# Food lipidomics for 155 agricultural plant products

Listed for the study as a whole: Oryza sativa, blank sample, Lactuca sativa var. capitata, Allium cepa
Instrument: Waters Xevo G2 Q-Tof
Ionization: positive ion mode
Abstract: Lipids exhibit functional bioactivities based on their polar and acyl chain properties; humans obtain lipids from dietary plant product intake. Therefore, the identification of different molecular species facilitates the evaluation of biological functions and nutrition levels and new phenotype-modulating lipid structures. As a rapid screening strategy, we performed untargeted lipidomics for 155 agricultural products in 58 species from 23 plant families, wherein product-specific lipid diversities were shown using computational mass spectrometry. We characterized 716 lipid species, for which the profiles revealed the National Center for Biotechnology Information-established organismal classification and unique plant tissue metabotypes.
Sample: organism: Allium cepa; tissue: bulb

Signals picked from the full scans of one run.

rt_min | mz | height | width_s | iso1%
11.49 | 171.153 | 6.5e2 | 1 | -
11.50 | 688.489 | 7.2e2 | 3 | -
11.50 | 1285.958 | 5.0e2 | 2 | -
11.52 | 130.050 | 5.9e2 | 2 | -
11.52 | 710.490 | 4.0e2 | 2 | -
11.52 | 125.109 | 3.1e2 | 2 | -
11.53 | 689.492 | 3.7e2 | 3 | -
11.53 | 392.297 | 3.3e2 | 3 | -
11.53 | 782.568 | 2.9e2 | 1 | -
11.54 | 714.509 | 3.0e2 | 3 | -
11.54 | 671.459 | 2.9e2 | 2 | -
11.54 | 758.564 | 5.6e2 | 2 | 24
11.56 | 190.959 | 8.2e2 | 3 | -
11.56 | 241.198 | 2.8e2 | 3 | -
11.57 | 688.489 | 5.6e2 | 2 | -
11.57 | 171.153 | 3.0e2 | 2 | -
11.57 | 199.163 | 3.0e2 | 3 | -
11.57 | 716.523 | 2.9e2 | 5 | -
11.58 | 111.092 | 3.4e2 | 4 | -
11.58 | 671.453 | 3.0e2 | 1 | -
11.59 | 170.128 | 8.8e2 | 1 | -
11.59 | 782.556 | 3.0e2 | 3 | -
11.60 | 279.157 | 5.4e2 | 3 | -
11.60 | 427.379 | 3.4e2 | 2 | -
11.60 | 338.344 | 3.2e2 | 6 | -
11.61 | 207.157 | 3.5e2 | 3 | -
11.61 | 171.149 | 3.4e2 | 7 | -
11.61 | 692.521 | 3.0e2 | 2 | -
11.62 | 118.086 | 5.0e2 | 2 | -
11.63 | 690.513 | 3.5e2 | 4 | -
11.63 | 156.110 | 3.3e2 | 2 | -
11.64 | 188.961 | 6.8e2 | 3 | -
11.64 | 714.500 | 3.9e2 | 3 | -
11.64 | 129.102 | 3.7e2 | 1 | -
11.65 | 118.090 | 6.6e2 | 2 | -
11.66 | 688.491 | 6.6e2 | 3 | -
11.66 | 188.958 | 7.9e2 | 2 | -
11.67 | 114.092 | 3.8e2 | 2 | -
11.67 | 712.483 | 3.1e2 | 3 | -
11.67 | 575.506 | 3.6e2 | 2 | -
11.67 | 689.485 | 2.9e2 | 2 | -
11.68 | 392.286 | 4.6e2 | 4 | -
11.68 | 129.102 | 3.5e2 | 1 | -
11.69 | 690.496 | 2.8e2 | 5 | -
11.69 | 697.467 | 3.1e2 | 2 | -
11.70 | 671.476 | 3.6e2 | 1 | -
11.71 | 118.086 | 3.6e2 | 2 | -
11.71 | 129.105 | 3.5e2 | 3 | -
11.73 | 695.463 | 4.2e2 | 3 | -
11.73 | 693.454 | 3.8e2 | 1 | -
11.74 | 111.094 | 3.2e2 | 3 | -
11.74 | 147.930 | 9.2e2 | 2 | -
11.74 | 241.201 | 6.9e2 | 5 | -
11.75 | 209.082 | 3.2e2 | 1 | -
11.75 | 130.050 | 2.9e2 | 2 | -
11.76 | 199.171 | 4.5e2 | 2 | -
11.76 | 758.560 | 3.5e2 | 2 | -
11.76 | 427.370 | 5.5e2 | 1 | -
11.77 | 129.103 | 4.3e2 | 4 | -
11.77 | 392.283 | 3.8e2 | 1 | -
11.77 | 690.503 | 3.5e2 | 10 | -
11.77 | 714.507 | 2.8e2 | 1 | -
11.78 | 190.958 | 9.9e2 | 19 | -
11.78 | 167.037 | 4.7e2 | 5 | -
11.79 | 171.153 | 4.6e2 | 5 | -
11.79 | 170.131 | 9.4e2 | 4 | -
11.80 | 338.339 | 3.7e2 | 2 | -
11.80 | 149.928 | 6.0e2 | 3 | -
11.81 | 279.164 | 3.2e2 | 2 | -
11.81 | 758.574 | 2.9e2 | 2 | -
11.81 | 188.952 | 2.8e2 | 2 | -
11.82 | 716.505 | 3.3e2 | 3 | -
11.83 | 167.033 | 4.4e2 | 3 | -
11.83 | 139.123 | 4.3e2 | 3 | -
11.84 | 129.100 | 4.7e2 | 4 | -
11.84 | 338.344 | 4.0e2 | 3 | -
11.85 | 118.088 | 4.9e2 | 2 | -
11.85 | 169.134 | 2.9e2 | 4 | -
11.86 | 693.452 | 3.3e2 | 1 | -
11.86 | 714.520 | 3.3e2 | 1 | -
11.87 | 147.930 | 8.2e2 | 2 | -
11.87 | 129.105 | 3.6e2 | 3 | -
11.88 | 419.315 | 3.6e2 | 3 | -
11.88 | 241.202 | 4.1e2 | 3 | -
11.88 | 279.159 | 6.2e2 | 2 | -
11.88 | 693.446 | 3.2e2 | 2 | -
11.88 | 717.519 | 2.9e2 | 1 | -
11.89 | 427.383 | 2.8e2 | 2 | -
11.89 | 712.489 | 3.1e2 | 2 | -
11.90 | 241.206 | 4.5e2 | 3 | -
11.91 | 691.513 | 3.8e2 | 2 | -
11.91 | 167.038 | 3.0e2 | 2 | -
11.91 | 130.050 | 2.8e2 | 1 | -
11.92 | 338.340 | 4.1e2 | 1 | -
11.92 | 111.093 | 3.2e2 | 2 | -
11.93 | 688.485 | 8.0e2 | 4 | 46
11.93 | 139.121 | 3.3e2 | 2 | -
11.93 | 693.422 | 3.0e2 | 1 | -
11.94 | 171.149 | 6.4e2 | 4 | -
11.94 | 392.287 | 6.3e2 | 3 | -
11.95 | 169.132 | 3.0e2 | 2 | -
11.95 | 147.931 | 9.4e2 | 3 | -
11.96 | 129.105 | 3.5e2 | 3 | -
11.97 | 190.957 | 6.3e2 | 2 | -
11.97 | 241.203 | 3.8e2 | 5 | -
11.97 | 188.201 | 2.8e2 | 2 | -
11.99 | 392.293 | 4.3e2 | 5 | -
12.00 | 188.959 | 8.0e2 | 6 | -
12.00 | 279.159 | 4.8e2 | 2 | -
12.00 | 167.042 | 4.2e2 | 1 | -
12.01 | 693.440 | 3.7e2 | 2 | -
12.01 | 338.342 | 3.4e2 | 2 | -
12.02 | 147.935 | 9.2e2 | 2 | -
12.02 | 689.473 | 2.8e2 | 2 | -
12.03 | 207.165 | 2.8e2 | 2 | -
12.04 | 1262.169 | 9.8e2 | 4 | 47
12.04 | 714.511 | 5.6e2 | 3 | -
12.04 | 130.051 | 3.0e2 | 2 | -
12.04 | 712.494 | 2.8e2 | 3 | -
12.05 | 1351.999 | 5.4e2 | 2 | -
12.05 | 1261.172 | 1.1e3 | 6 | -
12.05 | 129.102 | 5.5e2 | 2 | -
12.05 | 207.161 | 4.9e2 | 4 | -
12.05 | 241.201 | 3.2e2 | 2 | -
12.05 | 199.171 | 2.8e2 | 4 | -
12.05 | 690.489 | 4.0e2 | 3 | -
12.06 | 1263.176 | 7.1e2 | 2 | -
12.06 | 169.136 | 2.8e2 | 2 | -
12.06 | 688.502 | 3.4e2 | 1 | -
12.07 | 279.166 | 5.0e2 | 2 | -
12.08 | 111.093 | 4.1e2 | 2 | -
12.08 | 392.280 | 4.7e2 | 3 | -
12.08 | 279.159 | 3.8e2 | 3 | -
12.09 | 190.959 | 8.1e2 | 11 | -
12.09 | 199.171 | 3.1e2 | 1 | -
12.09 | 1263.150 | 3.4e2 | 2 | -
12.10 | 241.205 | 4.8e2 | 4 | -
12.11 | 129.100 | 3.6e2 | 1 | -
12.12 | 338.343 | 4.1e2 | 3 | -
12.13 | 279.164 | 4.6e2 | 3 | -
12.13 | 689.502 | 2.8e2 | 1 | -
12.14 | 149.925 | 4.8e2 | 2 | -
12.14 | 241.209 | 3.7e2 | 1 | -
12.14 | 188.960 | 9.0e2 | 11 | -
12.14 | 671.454 | 2.8e2 | 3 | -
12.14 | 149.022 | 9.1e2 | 3 | -
12.14 | 139.128 | 3.4e2 | 2 | -
12.16 | 213.153 | 3.2e2 | 2 | -
12.16 | 693.446 | 3.1e2 | 2 | -
12.17 | 688.467 | 4.5e2 | 2 | -
12.17 | 130.051 | 4.7e2 | 2 | -
12.17 | 713.486 | 3.3e2 | 2 | -
12.17 | 171.150 | 3.2e2 | 2 | -
12.17 | 129.098 | 2.8e2 | 3 | -
12.18 | 392.292 | 4.3e2 | 4 | -
12.18 | 712.480 | 4.0e2 | 1 | -
12.18 | 170.125 | 8.9e2 | 2 | -
12.19 | 241.203 | 3.3e2 | 2 | -
12.20 | 167.040 | 4.6e2 | 2 | -
12.20 | 279.159 | 2.9e2 | 2 | -
12.20 | 149.026 | 9.5e2 | 5 | -
12.20 | 1263.155 | 4.0e2 | 2 | -
12.21 | 167.036 | 6.2e2 | 4 | -
12.21 | 279.162 | 5.1e2 | 3 | -
12.21 | 688.489 | 4.2e2 | 2 | -
12.23 | 690.507 | 5.9e2 | 1 | -
12.23 | 338.347 | 4.4e2 | 2 | -
12.23 | 171.152 | 3.3e2 | 3 | -
12.24 | 1263.193 | 4.7e2 | 5 | 77
12.25 | 688.489 | 5.2e2 | 4 | -
12.26 | 149.931 | 9.5e2 | 7 | -
12.26 | 690.503 | 4.9e2 | 1 | -
12.26 | 139.126 | 4.5e2 | 2 | -
12.27 | 156.112 | 4.1e2 | 2 | -
12.28 | 1264.198 | 4.0e2 | 4 | -
12.28 | 1265.219 | 3.0e2 | 2 | -
12.28 | 111.117 | 4.0e2 | 2 | -
12.29 | 712.499 | 3.2e2 | 1 | -
12.30 | 714.510 | 4.5e2 | 4 | -
12.30 | 688.502 | 3.2e2 | 4 | -
12.30 | 167.035 | 4.6e2 | 3 | -
12.30 | 118.092 | 2.8e2 | 3 | -
12.31 | 129.104 | 4.6e2 | 4 | -
12.31 | 131.034 | 4.4e2 | 1 | -
12.32 | 338.344 | 5.7e2 | 1 | -
12.32 | 1352.069 | 3.5e2 | 3 | -
12.32 | 1354.058 | 3.8e2 | 2 | -
12.32 | 118.087 | 2.9e2 | 4 | -
12.33 | 710.471 | 3.6e2 | 1 | -
12.33 | 111.090 | 3.3e2 | 4 | -
12.34 | 207.161 | 3.9e2 | 2 | -
12.34 | 712.473 | 3.0e2 | 3 | -
12.35 | 167.033 | 4.4e2 | 3 | -
12.35 | 171.154 | 3.3e2 | 3 | -
12.35 | 279.158 | 5.6e2 | 4 | -
12.36 | 183.148 | 4.7e2 | 2 | -
12.36 | 782.562 | 3.9e2 | 1 | -
12.36 | 149.934 | 1.0e3 | 7 | -
12.36 | 139.122 | 7.1e2 | 2 | -
12.36 | 689.503 | 3.0e2 | 4 | -
12.37 | 171.150 | 3.5e2 | 3 | -
12.37 | 693.444 | 3.2e2 | 2 | -
12.37 | 114.093 | 3.9e2 | 1 | -
12.38 | 167.031 | 3.0e2 | 1 | -
12.41 | 167.037 | 3.5e2 | 3 | -
12.41 | 111.090 | 2.9e2 | 1 | -
12.42 | 129.104 | 4.9e2 | 3 | -
12.43 | 241.206 | 3.5e2 | 3 | -
12.45 | 338.343 | 4.2e2 | 2 | -
12.45 | 279.162 | 5.9e2 | 2 | -
12.46 | 149.025 | 1.0e3 | 12 | -
12.46 | 241.203 | 4.5e2 | 2 | -
12.46 | 171.147 | 2.9e2 | 2 | -
12.46 | 130.053 | 3.4e2 | 2 | -
12.46 | 188.961 | 1.0e3 | 5 | -
12.46 | 209.083 | 5.9e2 | 2 | -
12.47 | 167.040 | 4.0e2 | 1 | -
12.47 | 118.086 | 3.2e2 | 6 | -
12.48 | 279.158 | 5.2e2 | 3 | -
12.48 | 167.035 | 3.5e2 | 2 | -
12.49 | 241.199 | 3.6e2 | 3 | -
12.49 | 171.154 | 3.7e2 | 2 | -
12.49 | 714.494 | 3.6e2 | 2 | -
12.50 | 688.496 | 6.2e2 | 5 | 52
12.50 | 449.339 | 3.4e2 | 2 | -
12.51 | 111.088 | 5.5e2 | 3 | -
12.52 | 241.202 | 4.5e2 | 3 | -
12.52 | 171.149 | 3.1e2 | 3 | -
12.52 | 690.520 | 3.4e2 | 3 | -
12.52 | 338.344 | 3.4e2 | 3 | -
12.53 | 129.103 | 6.1e2 | 3 | -
12.53 | 712.488 | 3.0e2 | 2 | -
12.53 | 688.488 | 6.2e2 | 2 | -
12.53 | 710.466 | 4.3e2 | 2 | -
12.53 | 695.453 | 2.9e2 | 3 | -
12.55 | 118.086 | 3.8e2 | 4 | -
12.55 | 241.207 | 3.4e2 | 1 | -
12.56 | 199.173 | 4.4e2 | 3 | -
12.57 | 169.131 | 4.8e2 | 2 | -
12.57 | 279.161 | 4.8e2 | 4 | -
12.57 | 392.291 | 4.0e2 | 9 | -
12.58 | 695.454 | 3.4e2 | 5 | -
12.59 | 190.960 | 8.0e2 | 2 | -
12.59 | 156.114 | 2.8e2 | 2 | -
12.60 | 413.261 | 3.6e2 | 2 | -
12.60 | 671.461 | 5.2e2 | 2 | -
12.61 | 241.207 | 4.1e2 | 2 | -
12.61 | 111.090 | 3.6e2 | 3 | -
12.62 | 167.039 | 3.9e2 | 2 | -
12.63 | 190.960 | 9.8e2 | 3 | -
12.63 | 693.435 | 3.8e2 | 1 | -
12.63 | 279.166 | 2.8e2 | 2 | -
12.64 | 173.083 | 3.2e2 | 1 | -
12.64 | 167.036 | 4.0e2 | 2 | -
12.64 | 171.152 | 3.9e2 | 2 | -
12.64 | 199.174 | 3.3e2 | 2 | -
12.66 | 118.083 | 4.3e2 | 3 | -
12.67 | 391.282 | 9.7e2 | 4 | 33
12.67 | 118.091 | 8.8e2 | 2 | -
12.67 | 693.460 | 3.8e2 | 2 | -
12.67 | 207.158 | 2.8e2 | 5 | -
12.67 | 190.958 | 8.9e2 | 1 | -
12.67 | 689.488 | 3.8e2 | 3 | -
12.68 | 690.518 | 5.1e2 | 2 | -
12.68 | 149.939 | 4.8e2 | 2 | -
12.68 | 149.930 | 9.5e2 | 3 | -
12.68 | 690.500 | 5.9e2 | 3 | -
12.69 | 693.443 | 4.9e2 | 1 | -
12.70 | 111.094 | 2.9e2 | 2 | -
12.71 | 689.473 | 2.8e2 | 2 | -
12.71 | 715.425 | 2.8e2 | 2 | -
12.72 | 713.495 | 4.1e2 | 2 | -
12.72 | 710.473 | 3.7e2 | 2 | -
12.72 | 149.933 | 9.9e2 | 6 | -
12.73 | 338.343 | 5.7e2 | 2 | -
12.73 | 695.462 | 2.9e2 | 3 | -
12.73 | 690.494 | 3.5e2 | 2 | -
12.75 | 118.089 | 4.6e2 | 4 | -
12.75 | 171.152 | 4.5e2 | 1 | -
12.75 | 241.203 | 3.2e2 | 5 | -
12.77 | 688.495 | 9.1e2 | 4 | 63
12.77 | 279.152 | 3.1e2 | 2 | -
12.78 | 391.278 | 6.7e2 | 3 | -
12.78 | 695.447 | 2.8e2 | 2 | -
12.78 | 118.087 | 5.1e2 | 2 | -
12.78 | 198.161 | 3.4e2 | 2 | -
12.79 | 690.509 | 7.7e2 | 2 | -
12.79 | 129.101 | 5.6e2 | 3 | -
12.79 | 693.453 | 4.3e2 | 2 | -
12.80 | 690.520 | 4.0e2 | 2 | -
12.80 | 147.938 | 8.2e2 | 2 | -
12.81 | 716.524 | 4.0e2 | 2 | -
12.82 | 118.090 | 3.5e2 | 6 | -
12.83 | 712.497 | 4.9e2 | 2 | -
12.83 | 188.959 | 9.2e2 | 4 | -
12.83 | 710.471 | 3.5e2 | 2 | 62
12.84 | 693.450 | 3.4e2 | 3 | -
12.85 | 139.045 | 3.1e2 | 3 | -
12.85 | 190.956 | 9.1e2 | 4 | -
12.86 | 690.510 | 4.4e2 | 3 | -
12.86 | 573.467 | 3.4e2 | 2 | -
12.86 | 712.489 | 5.5e2 | 2 | -
12.87 | 688.494 | 1.0e3 | 4 | -
12.87 | 690.497 | 5.7e2 | 4 | 40
12.87 | 689.482 | 4.3e2 | 4 | -
12.87 | 125.986 | 4.2e2 | 1 | -
12.87 | 671.460 | 2.8e2 | 2 | -
12.88 | 186.046 | 3.7e2 | 2 | -
12.88 | 710.491 | 3.0e2 | 2 | -
12.90 | 207.158 | 4.9e2 | 2 | -
12.90 | 710.460 | 3.3e2 | 2 | -
12.93 | 171.153 | 3.2e2 | 5 | -
12.93 | 144.989 | 3.1e2 | 2 | -
12.93 | 712.504 | 3.0e2 | 3 | -
12.94 | 170.132 | 8.8e2 | 4 | -
12.94 | 171.147 | 3.4e2 | 2 | -
12.95 | 688.487 | 9.5e2 | 5 | -
12.95 | 169.091 | 3.2e2 | 2 | -
12.96 | 149.023 | 3.2e2 | 2 | -
12.96 | 171.140 | 4.3e2 | 3 | -
12.97 | 710.481 | 3.8e2 | 2 | -
12.97 | 129.101 | 2.9e2 | 1 | -
12.97 | 690.510 | 4.4e2 | 4 | -
12.97 | 146.982 | 3.7e2 | 3 | -
12.98 | 144.982 | 5.6e2 | 5 | -
12.98 | 171.150 | 3.0e2 | 3 | -
13.00 | 140.002 | 3.3e2 | 4 | -
13.00 | 186.048 | 5.9e2 | 2 | -
13.00 | 186.044 | 6.2e2 | 5 | -
13.00 | 129.102 | 3.0e2 | 3 | -
13.04 | 146.980 | 5.0e2 | 3 | -
13.05 | 147.934 | 8.4e2 | 3 | -
13.05 | 146.984 | 5.3e2 | 2 | -
13.05 | 186.045 | 4.8e2 | 2 | -
13.06 | 190.959 | 9.1e2 | 4 | -
13.06 | 167.016 | 2.8e2 | 3 | -
13.08 | 200.060 | 2.8e2 | 5 | -
13.10 | 205.075 | 3.1e2 | 1 | -
13.11 | 147.931 | 8.4e2 | 5 | -
13.13 | 391.278 | 5.3e2 | 2 | -
13.15 | 188.958 | 8.0e2 | 14 | -
13.16 | 147.933 | 7.6e2 | 4 | -
13.16 | 118.087 | 6.3e2 | 2 | -
13.17 | 170.127 | 6.5e2 | 6 | -
13.17 | 190.961 | 7.0e2 | 3 | -
13.18 | 241.198 | 3.4e2 | 2 | -
13.18 | 200.027 | 2.8e2 | 2 | -
13.18 | 186.043 | 4.2e2 | 1 | -
13.20 | 118.084 | 5.4e2 | 4 | -
13.20 | 171.150 | 4.4e2 | 2 | -
13.21 | 103.954 | 4.0e2 | 2 | -
13.21 | 690.511 | 3.8e2 | 2 | -
13.22 | 170.131 | 5.5e2 | 8 | -
13.22 | 200.061 | 3.2e2 | 3 | -
13.23 | 241.200 | 3.2e2 | 2 | -
13.25 | 171.151 | 2.8e2 | 2 | -
13.25 | 147.929 | 9.5e2 | 2 | -
13.25 | 105.953 | 3.4e2 | 2 | -
13.25 | 186.042 | 3.1e2 | 2 | -
13.27 | 139.047 | 3.7e2 | 1 | -
13.27 | 118.090 | 3.1e2 | 2 | -
13.28 | 118.088 | 3.7e2 | 3 | -
13.30 | 190.957 | 1.0e3 | 2 | -
13.31 | 171.148 | 4.7e2 | 3 | -
13.31 | 103.956 | 7.0e2 | 6 | -
13.32 | 190.954 | 4.5e2 | 2 | -
13.33 | 155.976 | 3.6e2 | 4 | -
13.34 | 188.955 | 8.5e2 | 3 | -
13.34 | 105.951 | 4.3e2 | 3 | -
13.34 | 186.038 | 2.8e2 | 3 | -
13.34 | 190.959 | 7.3e2 | 5 | -
13.35 | 118.086 | 6.4e2 | 3 | -
13.37 | 170.130 | 5.2e2 | 3 | -
13.38 | 147.935 | 5.0e2 | 2 | -
13.39 | 190.953 | 5.9e2 | 2 | -
13.40 | 197.002 | 6.4e2 | 5 | -
13.40 | 182.985 | 4.0e2 | 8 | -
13.41 | 103.952 | 7.5e2 | 2 | -
13.41 | 105.957 | 3.7e2 | 2 | -
13.44 | 129.066 | 3.7e2 | 2 | -
13.45 | 190.962 | 5.2e2 | 1 | -
13.45 | 155.973 | 3.4e2 | 4 | -
13.45 | 197.006 | 3.8e2 | 4 | -
13.46 | 170.129 | 7.6e2 | 5 | -
13.47 | 190.960 | 7.1e2 | 10 | -
13.47 | 129.101 | 2.8e2 | 3 | -
13.48 | 105.951 | 3.1e2 | 2 | -
13.49 | 139.047 | 3.1e2 | 1 | -
13.50 | 171.149 | 4.1e2 | 3 | -
13.51 | 170.123 | 4.2e2 | 2 | -
13.52 | 188.963 | 9.7e2 | 2 | -
13.52 | 139.047 | 3.7e2 | 1 | -
13.52 | 103.959 | 4.9e2 | 2 | -
13.53 | 207.157 | 2.9e2 | 2 | -
13.55 | 145.985 | 3.8e2 | 1 | -
13.56 | 147.930 | 4.7e2 | 2 | -
13.56 | 105.955 | 4.6e2 | 4 | -
13.56 | 197.001 | 3.6e2 | 4 | -
13.57 | 171.154 | 2.8e2 | 1 | -
13.58 | 186.043 | 3.8e2 | 2 | -
